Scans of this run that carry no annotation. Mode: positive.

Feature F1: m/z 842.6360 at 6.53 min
184.073 12
784.584 100
842.636 16

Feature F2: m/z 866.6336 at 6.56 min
184.072 11
808.583 100
866.632 16

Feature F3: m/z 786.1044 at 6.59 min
125.000 4
184.073 100
185.076 22
186.077 3
783.066 2

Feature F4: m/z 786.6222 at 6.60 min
125.000 4
184.073 100
185.076 48
186.077 20
784.061 9
784.584 2

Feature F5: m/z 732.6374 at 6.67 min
125.000 3
184.073 100
185.076 23
714.595 5
730.263 3

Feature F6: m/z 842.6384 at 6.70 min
184.073 11
784.584 100
842.631 20

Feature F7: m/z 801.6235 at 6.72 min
184.073 26
185.076 4
219.175 3
742.572 7
743.577 100
784.583 2
785.583 2
801.616 71

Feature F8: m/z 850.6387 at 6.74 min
184.073 11
792.587 100
850.636 21

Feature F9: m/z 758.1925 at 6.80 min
124.999 2
184.073 100
185.075 5

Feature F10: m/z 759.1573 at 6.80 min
125.000 3
184.073 100
185.076 12

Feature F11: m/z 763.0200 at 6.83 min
124.999 3
184.073 100
185.076 28
186.077 11
760.156 3

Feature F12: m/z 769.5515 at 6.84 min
184.073 51
185.076 7
628.535 7
760.583 100
761.587 84
762.586 3

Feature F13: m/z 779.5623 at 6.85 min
184.073 10
419.265 1
445.272 1
478.326 7
504.340 9
577.509 2
577.540 1
596.533 3
607.578 1
638.421 1
638.544 3
651.435 2
651.462 1
651.935 1
720.530 5
739.462 3
760.583 22
761.584 7
762.583 2
769.603 1
779.556 100

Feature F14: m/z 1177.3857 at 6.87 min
184.072 9
760.582 100
761.585 18
782.563 3
783.570 2
786.598 2
799.598 2
808.576 2
810.599 3
811.603 2
834.596 59
835.597 8

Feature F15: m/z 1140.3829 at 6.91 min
184.073 9
734.576 7
759.564 4
760.580 100
761.579 17
786.609 8
787.605 2
810.578 3
810.602 4
811.607 11
1123.722 4

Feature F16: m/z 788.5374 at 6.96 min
86.097 2
124.999 5
184.072 100
185.075 52
186.077 23
786.070 11

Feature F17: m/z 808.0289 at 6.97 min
184.073 44
185.075 5
786.598 80
787.602 100
788.604 32

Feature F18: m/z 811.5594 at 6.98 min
86.097 2
125.000 6
184.072 100
185.076 38
525.374 2
808.992 14

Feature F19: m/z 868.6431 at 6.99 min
184.073 11
810.600 100
868.653 16

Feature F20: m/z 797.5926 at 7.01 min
184.072 81
185.076 10
502.328 3
603.527 2
625.515 10
749.506 15
786.595 100
787.602 18
788.605 17
789.603 15
790.610 8

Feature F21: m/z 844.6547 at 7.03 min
184.073 11
786.597 100
844.648 15

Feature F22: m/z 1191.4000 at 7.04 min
184.072 7
786.597 100
787.600 19
788.606 3
808.581 8
809.584 7
810.597 47
811.601 7
1191.384 6

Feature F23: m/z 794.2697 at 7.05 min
184.073 100
653.545 53
760.582 20
761.588 3
784.584 12
786.596 14
787.601 5

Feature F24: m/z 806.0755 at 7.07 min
184.072 30
502.325 11
503.329 3
506.361 8
507.360 3
603.535 3
604.541 2
651.526 1
663.441 2
663.942 4
665.953 1
758.564 4
760.577 2
765.464 2
766.477 2
782.573 2
783.582 2
784.582 9
786.600 25
787.601 13
788.601 2
806.075 100

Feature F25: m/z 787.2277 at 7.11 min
125.000 4
184.073 100
185.077 17
785.071 5

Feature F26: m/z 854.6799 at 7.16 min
184.073 14
786.601 3
796.619 100

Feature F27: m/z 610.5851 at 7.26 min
59.062 18
264.268 1
311.254 1
311.266 1
312.268 2
313.263 1
337.268 1
338.278 1
339.279 2
534.520 2
552.523 1
552.539 1
575.494 13
592.560 1
593.514 1
608.622 1
610.586 100

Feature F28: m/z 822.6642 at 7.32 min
184.073 100
185.075 4
763.604 8
764.606 75

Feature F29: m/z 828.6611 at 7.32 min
184.073 17
770.604 100
828.653 56

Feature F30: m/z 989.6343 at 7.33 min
184.073 8
629.609 6
630.606 7
648.635 3
762.605 4
794.608 16
795.608 100
954.718 16
971.692 2
972.723 23
989.635 29

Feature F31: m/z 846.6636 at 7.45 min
184.073 12
788.614 100
846.656 23

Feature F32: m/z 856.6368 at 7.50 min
184.073 12
797.619 1
798.627 19
856.640 100

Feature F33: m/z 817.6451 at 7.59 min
184.072 13
185.076 3
186.077 2
758.570 1
759.572 18
760.584 1
761.589 4
815.026 1
817.643 100

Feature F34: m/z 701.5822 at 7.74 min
59.063 16
184.072 5
430.384 1
685.431 1
701.583 100

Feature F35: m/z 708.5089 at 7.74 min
439.200 2
495.265 22
551.327 25
607.389 30
651.205 6
663.451 76
667.237 24
708.508 100

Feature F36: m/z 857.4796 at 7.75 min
184.072 16
195.036 23
799.665 100
857.477 43

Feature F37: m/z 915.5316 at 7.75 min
59.061 3
195.035 10
253.090 27
721.501 100
857.493 3
915.532 7

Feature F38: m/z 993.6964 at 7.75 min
184.073 11
799.662 100
933.632 4
993.692 18

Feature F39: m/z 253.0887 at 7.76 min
59.063 42
114.953 3
116.968 59
134.978 7
152.989 3
195.036 100
236.172 3
253.089 12

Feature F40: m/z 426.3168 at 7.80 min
59.048 2
86.097 1
87.043 1
101.064 10
117.092 1
162.948 7
180.955 3
184.062 1
240.025 2
264.268 10
285.684 2
294.197 1
374.374 1
409.273 20
409.300 4
417.306 10
417.331 4
426.318 100

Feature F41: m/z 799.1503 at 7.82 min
86.102 2
125.002 2
184.072 100
217.016 4
407.318 3
626.567 5
627.572 6
627.598 4
658.584 4
750.583 10
751.574 9
751.603 2
762.606 4
769.622 3
781.658 7
784.588 3
787.671 28
788.599 5
788.668 29
797.069 2
797.117 2

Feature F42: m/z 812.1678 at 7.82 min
184.073 100
185.072 8
626.588 30
627.595 6
628.598 8
652.594 7
652.614 5
653.598 10
750.568 25
751.569 11
751.599 5
752.514 3
752.542 3
752.580 12
776.586 21
777.575 7
777.607 11
787.672 60
788.666 56
809.640 80
810.651 79
812.160 39

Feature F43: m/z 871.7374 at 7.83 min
184.073 16
813.682 100
871.735 12

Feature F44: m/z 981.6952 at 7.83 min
184.073 14
787.667 100
981.693 19

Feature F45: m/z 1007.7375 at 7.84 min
184.073 12
813.682 100

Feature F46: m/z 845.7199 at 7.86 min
184.073 19
787.666 100
845.718 15

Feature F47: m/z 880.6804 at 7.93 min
184.073 11
806.653 3
820.532 2
822.634 100
880.684 46

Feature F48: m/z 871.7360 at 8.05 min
184.073 15
813.683 100
871.734 12

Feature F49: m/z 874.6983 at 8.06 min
184.073 41
815.583 3
815.694 3
816.647 100

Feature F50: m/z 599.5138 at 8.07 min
59.063 22
157.119 2
158.977 1
196.046 2
217.017 1
390.994 2
564.510 17
582.548 1
599.513 100

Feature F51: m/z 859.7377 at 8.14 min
184.073 17
801.682 100
859.731 13

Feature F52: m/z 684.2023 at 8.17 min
73.048 1
147.064 2
149.046 1
207.034 2
221.083 5
223.062 1
225.039 1
266.998 2
281.048 4
285.005 1
295.104 2
324.982 1
326.955 1
341.016 15
355.067 13
359.028 2
400.980 2
400.998 1
429.085 30
475.010 1
489.057 1
684.199 100

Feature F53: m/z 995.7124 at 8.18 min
184.073 12
801.677 100
995.716 16

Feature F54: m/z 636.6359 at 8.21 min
59.062 14
123.127 1
264.275 3
265.256 2
280.289 1
337.278 13
339.288 9
340.351 2
442.333 3
576.438 2
578.575 9
601.511 48
618.608 12
619.383 2
619.509 5
636.635 100

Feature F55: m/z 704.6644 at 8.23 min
59.063 12
184.074 6
195.042 1
262.252 1
264.275 1
610.599 1
628.605 5
646.605 1
646.636 1
687.469 1
702.373 1
704.664 100

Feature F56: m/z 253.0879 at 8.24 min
59.063 43
88.937 2
116.967 68
134.977 6
152.988 2
195.036 100
253.090 11

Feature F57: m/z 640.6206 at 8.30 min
195.036 5
237.243 1
253.089 2
264.271 2
265.246 1
272.272 1
282.279 4
300.295 3
339.296 5
340.297 4
341.302 7
342.310 1
343.313 2
369.346 1
371.052 2
565.093 3
604.593 6
605.542 46
622.609 47
622.643 3
623.565 2
640.622 100

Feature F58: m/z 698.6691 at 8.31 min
59.063 14
311.302 4
312.292 3
325.030 4
325.267 1
369.351 14
383.283 2
425.331 6
444.978 11
453.355 3
551.508 9
601.455 8
621.003 6
640.617 4
640.642 8
680.650 8
698.666 100

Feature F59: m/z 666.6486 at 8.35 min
59.063 7
236.239 1
263.239 1
264.269 1
282.274 1
311.295 5
337.273 3
340.289 1
369.340 8
407.310 1
408.389 1
590.557 1
590.578 1
608.547 1
608.611 1
630.617 3
631.562 21
648.622 14
649.290 1
649.563 1
649.585 1
666.644 100

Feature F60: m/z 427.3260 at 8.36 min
101.055 1
104.108 1
118.921 2
162.949 14
184.075 4
222.021 4
232.988 12
240.032 2
264.267 11
322.208 2
344.998 2
410.264 7
410.283 6
412.313 3
418.323 30
427.329 100

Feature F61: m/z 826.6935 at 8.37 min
184.073 37
654.619 15
768.586 2
778.605 32
779.612 3
797.668 2
815.697 100
816.692 2
816.720 3

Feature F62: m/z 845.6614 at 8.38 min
184.072 16
683.677 4
778.620 5
786.597 5
787.600 100
794.569 2
837.672 15
838.698 2
845.673 74

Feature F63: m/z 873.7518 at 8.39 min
184.073 16
815.699 100
873.753 11

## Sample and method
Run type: pooled QC
Method: positive mode
Study: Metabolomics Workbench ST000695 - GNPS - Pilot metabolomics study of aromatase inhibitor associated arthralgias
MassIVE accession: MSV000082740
